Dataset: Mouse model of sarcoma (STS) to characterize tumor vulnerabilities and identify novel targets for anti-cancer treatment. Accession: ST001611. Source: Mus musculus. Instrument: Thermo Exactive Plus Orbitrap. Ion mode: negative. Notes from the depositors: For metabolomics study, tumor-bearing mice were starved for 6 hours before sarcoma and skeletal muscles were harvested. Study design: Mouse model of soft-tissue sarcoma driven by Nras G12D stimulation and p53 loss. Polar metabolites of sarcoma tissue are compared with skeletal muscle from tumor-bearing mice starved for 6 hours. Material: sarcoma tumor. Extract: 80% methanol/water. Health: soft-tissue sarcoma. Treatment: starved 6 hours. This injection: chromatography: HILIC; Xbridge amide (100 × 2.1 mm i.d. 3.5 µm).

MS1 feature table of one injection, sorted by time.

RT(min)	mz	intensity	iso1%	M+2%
9.28	494.949	6.1e4	-	-
9.28	412.946	5.7e4	-	-
9.28	916.908	5.6e4	-	-
9.28	802.900	5.0e4	-	-
9.28	544.939	4.8e4	-	-
9.28	143.991	4.8e4	-	-
9.30	712.966	3.4e5	-	-
9.30	696.936	2.6e5	-	-
9.30	813.020	2.6e5	-	-
9.30	746.989	2.5e5	26	-
9.30	794.971	2.4e5	30	32
9.30	260.976	2.1e5	-	-
9.30	778.940	2.0e5	-	-
9.30	860.945	1.9e5	-	-
9.30	606.998	1.8e5	-	-
9.30	852.957	1.7e5	-	-
9.30	365.032	1.7e5	-	-
9.30	828.993	1.4e5	-	-
9.30	634.996	1.2e5	62	-
9.30	608.995	9.6e4	-	-
9.30	736.927	9.6e4	-	-
9.30	810.944	9.4e4	49	-
9.30	958.920	9.4e4	-	-
9.30	934.958	9.3e4	-	-
9.30	982.938	9.1e4	-	-
9.30	884.903	7.3e4	-	-
9.30	950.934	7.2e4	-	-
9.30	643.951	7.1e4	-	-
9.30	691.000	7.1e4	-	-
9.30	654.923	6.8e4	-	-
9.30	725.955	6.4e4	-	-
9.30	717.001	6.4e4	-	-
9.30	910.996	6.4e4	-	-
9.30	495.007	6.3e4	-	-
9.30	692.941	5.7e4	-	-
9.30	428.977	4.8e4	-	-
9.30	658.957	4.6e4	-	-
9.32	918.984	2.2e5	-	-
9.32	985.015	1.9e5	23	-
9.32	942.949	1.9e5	-	-
9.32	676.968	1.6e5	-	-
9.32	895.023	1.4e5	-	-
9.32	635.965	1.2e5	-	-
9.32	447.035	1.1e5	-	-
9.32	594.962	9.9e4	-	-
9.32	876.976	9.4e4	-	-
9.32	705.989	8.4e4	-	-
9.32	655.961	7.8e4	-	-
9.32	977.027	7.6e4	-	-
9.32	599.959	7.5e4	-	-
9.32	688.977	6.7e4	-	-
9.32	757.032	6.5e4	-	-
9.32	422.994	5.6e4	-	-
9.32	924.896	5.0e4	-	-
9.32	700.957	4.8e4	-	-
9.32	984.934	4.0e4	-	-
9.34	209.004	3.6e5	-	-
9.34	926.972	2.7e5	25	-
9.34	627.979	2.2e5	-	-
9.34	879.050	2.0e5	-	-
9.34	668.979	1.6e5	-	-
9.34	413.004	1.5e5	-	-
9.34	155.033	1.4e5	-	-
9.34	528.966	1.4e5	-	-
9.34	701.027	1.2e5	-	-
9.34	861.000	1.1e5	-	-
9.34	647.944	8.4e4	-	-
9.34	818.932	8.3e4	49	-
9.34	758.971	7.7e4	-	-
9.34	961.053	7.1e4	-	-
9.34	602.976	5.8e4	-	-
9.34	806.991	5.3e4	-	-
9.34	774.946	4.0e4	-	-
9.34	615.959	4.0e4	-	-
9.34	113.993	2.4e4	-	-
9.36	903.011	3.4e5	20	-
9.36	844.970	3.3e5	22	-
9.36	537.016	3.1e5	16	-
9.36	778.996	3.0e5	47	-
9.36	305.001	2.8e5	-	-
9.36	446.964	2.7e5	-	-
9.36	305.004	2.5e5	-	-
9.36	586.975	1.9e5	-	-
9.36	619.022	1.9e5	-	-
9.36	381.009	1.8e5	-	-
9.36	141.072	1.7e5	-	-
9.36	884.961	1.6e5	42	-
9.36	478.974	1.6e5	-	-
9.36	560.978	1.6e5	-	-
9.36	223.009	1.5e5	-	-
9.36	141.006	1.4e5	-	-
9.36	786.927	1.4e5	-	-
9.36	720.954	1.4e5	-	-
9.36	868.931	1.4e5	-	-
9.36	248.997	1.3e5	-	-
9.36	675.027	1.2e5	-	-
9.36	463.012	1.2e5	-	-
9.36	721.960	1.1e5	-	-
9.36	642.983	1.1e5	-	-
9.36	709.981	1.0e5	-	-
